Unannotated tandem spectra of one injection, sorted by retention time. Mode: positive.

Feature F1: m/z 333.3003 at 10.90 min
+++, over 25% | 85.1014, 89.0599, 151.0967
++, 5 to 25% | 95.0857, 107.0704, 121.1013, 133.0860, 283.2419
+, up to 5% | 81.0701, 301.2159

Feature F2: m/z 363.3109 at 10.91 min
+++, over 25% | 89.0599, 133.0860
++, 5 to 25% | 85.1014, 107.0704, 151.0966, 177.1123, 195.1229
+, up to 5% | 83.0858, 97.1013, 363.3105

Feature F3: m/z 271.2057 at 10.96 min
+++, over 25% | 187.1119, 271.2055
++, 5 to 25% | 215.1434
+, up to 5% | 109.1013, 159.0806, 159.1170, 201.1274, 229.1592, 243.1742, 256.1824

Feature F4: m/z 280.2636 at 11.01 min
+++, over 25% | 81.0702, 83.0858, 95.0857, 97.1014, 109.1013, 123.1170, 135.1167, 245.2265, 263.2371, 280.2611

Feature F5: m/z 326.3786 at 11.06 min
+++, over 25% | 326.3784
++, 5 to 25% | 186.2216
+, up to 5% | 95.0854, 109.1012, 308.2371

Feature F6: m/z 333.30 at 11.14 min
+++, over 25% | 89.0599, 151.0967
++, 5 to 25% | 85.1015, 107.0701, 133.0861
+, up to 5% | 95.0854, 97.1014, 185.1327, 283.2417, 301.2175

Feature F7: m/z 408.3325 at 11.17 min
+++, over 25% | 117.0548
++, 5 to 25% | 85.1015, 89.0599, 163.0967, 223.1180
+, up to 5% | 87.0444, 103.0754, 133.0861, 161.0809, 257.2475

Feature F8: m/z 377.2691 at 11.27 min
+++, over 25% | 135.1171, 153.1273, 191.1067, 203.1437, 231.1597, 261.1852, 345.2434
++, 5 to 25% | 85.0649, 93.0699, 377.2651

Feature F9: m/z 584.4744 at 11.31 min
+++, over 25% | 89.0599, 133.0861
++, 5 to 25% | 85.1014, 87.0443, 97.1016, 117.0910, 177.1124, 285.2791, 371.2284, 567.4499

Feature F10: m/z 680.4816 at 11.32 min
+++, over 25% | 439.2029, 495.2664, 551.3300, 607.3925, 663.4556
++, 5 to 25% | 327.0794, 383.1423
+, up to 5% | 179.1220, 380.4168, 645.5070

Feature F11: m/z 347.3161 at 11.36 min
+++, over 25% | 89.0598, 151.0966
++, 5 to 25% | 85.1013, 107.0703, 133.0860
+, up to 5% | 83.0857, 97.1013, 99.1167

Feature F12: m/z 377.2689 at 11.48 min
+++, over 25% | 135.1168, 153.1278, 191.1066, 231.1591, 261.1848, 345.2427
++, 5 to 25% | 95.0856, 97.0650, 107.0855, 203.1431

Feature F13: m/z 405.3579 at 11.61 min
+++, over 25% | 89.0599, 133.0860
++, 5 to 25% | 85.1013, 107.0704, 151.0965, 177.1122, 195.1231, 289.2176
+, up to 5% | 144.9046, 320.9140

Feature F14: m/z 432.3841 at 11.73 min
+++, over 25% | 93.0699, 133.1013, 151.1118, 168.1385
++, 5 to 25% | 81.0701, 98.0965, 107.0855, 110.0966, 150.1277, 282.2792

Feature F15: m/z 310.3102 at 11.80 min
+++, over 25% | 81.0700, 83.0856, 95.0855, 97.1012, 111.1170, 114.0910, 135.1173, 275.2726, 293.2839, 310.3094

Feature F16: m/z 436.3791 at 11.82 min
+++, over 25% | 140.1070, 172.1333
++, 5 to 25% | 95.0856, 97.1012
+, up to 5% | 81.0701, 112.1121, 122.0964, 123.0803

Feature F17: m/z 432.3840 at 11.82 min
+++, over 25% | 93.0699, 133.1012, 151.1118, 168.1384
++, 5 to 25% | 81.0700, 105.0699, 110.0963, 150.1276, 265.2525, 282.2789

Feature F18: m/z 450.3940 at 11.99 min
+++, over 25% | 154.1227, 186.1489
++, 5 to 25% | 109.1012, 450.3979
+, up to 5% | 81.0701, 95.0856, 119.0858, 136.1124, 137.0963, 418.3680

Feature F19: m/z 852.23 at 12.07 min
+++, over 25% | 91.0575, 223.0638, 225.0430, 285.0094, 299.0612, 355.0699, 359.0286
++, 5 to 25% | 167.0555, 373.0810, 429.0885

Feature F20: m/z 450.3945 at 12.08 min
+++, over 25% | 154.1227, 186.1489
++, 5 to 25% | 109.1012, 450.3944
+, up to 5% | 81.0699, 95.0854, 119.0854, 136.1120, 137.0963, 418.3669

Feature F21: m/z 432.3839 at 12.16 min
+++, over 25% | 93.0701, 119.0857, 136.1123, 151.1121, 168.1385
++, 5 to 25% | 81.0700, 91.0543, 110.0964, 400.3583
+, up to 5% | 95.0856

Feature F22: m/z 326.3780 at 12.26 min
+++, over 25% | 326.3779
++, 5 to 25% | 186.2218
+, up to 5% | 90.9766, 294.2206, 308.2372

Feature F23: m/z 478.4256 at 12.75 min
+++, over 25% | 154.1227, 186.1489
++, 5 to 25% | 109.1013
+, up to 5% | 81.0699, 93.0701, 95.0855, 111.1164, 119.0856, 137.0962, 446.4006

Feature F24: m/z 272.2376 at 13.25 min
+++, over 25% | 272.2372
++, 5 to 25% | 84.9598, 174.9002, 192.9108, 210.9215, 220.9059, 248.9005, 266.9110
+, up to 5% | 102.9705, 238.9163

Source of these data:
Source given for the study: environmental samples
Instrument: Q Exactive
Setting: coral reef, Moorea
Extract: solid-phase extraction (PPL)
Material: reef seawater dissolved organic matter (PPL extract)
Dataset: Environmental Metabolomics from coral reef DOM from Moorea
